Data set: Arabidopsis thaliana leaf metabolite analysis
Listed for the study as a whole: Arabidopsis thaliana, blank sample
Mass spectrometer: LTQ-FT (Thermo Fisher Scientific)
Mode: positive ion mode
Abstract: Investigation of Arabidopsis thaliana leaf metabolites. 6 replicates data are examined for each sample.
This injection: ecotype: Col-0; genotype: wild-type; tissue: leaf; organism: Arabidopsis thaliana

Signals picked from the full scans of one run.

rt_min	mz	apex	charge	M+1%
39.20	310.000	2.0e4	-	-
39.23	482.223	3.0e4	-	-
39.26	1146.562	3.5e4	1	65
39.26	235.184	7.0e3	-	-
39.28	311.001	1.4e4	-	-
39.31	1174.593	3.4e4	-	-
39.37	1160.579	3.8e4	1	79
39.37	811.919	2.0e4	-	-
39.42	236.184	3.1e4	-	-
39.42	607.265	1.8e4	-	-
39.43	1082.546	4.2e4	1	57
39.45	810.887	8.3e3	-	-
39.46	810.443	9.3e3	-	-
39.49	309.004	1.5e4	-	-
39.51	378.039	1.8e4	-	-
39.54	249.206	1.2e4	-	-
39.55	1147.568	8.9e3	-	-
39.57	609.264	1.1e4	-	-
39.58	609.291	2.1e4	-	-
39.63	1146.562	3.2e4	1	38
39.63	308.003	1.4e4	-	-
39.63	611.287	1.4e4	-	-
39.63	376.032	1.2e4	-	-
39.64	1160.577	3.4e4	-	-
39.66	1157.551	3.3e4	-	-
39.70	1189.577	3.7e4	-	-
39.70	953.434	2.1e4	-	-
39.70	1083.548	1.0e4	-	-
39.72	1174.559	3.8e4	1	71
39.75	311.995	2.9e4	-	-
39.76	540.946	2.4e4	-	-
39.76	311.001	1.3e4	-	-
39.78	1190.580	1.2e4	-	-
39.79	811.919	2.2e4	-	-
39.79	271.188	1.9e4	-	-
39.84	236.184	3.3e4	-	-
39.85	1174.595	1.7e4	-	-
39.88	1140.655	2.2e4	-	-
39.88	953.431	2.0e4	-	-
39.90	447.186	3.6e4	-	-
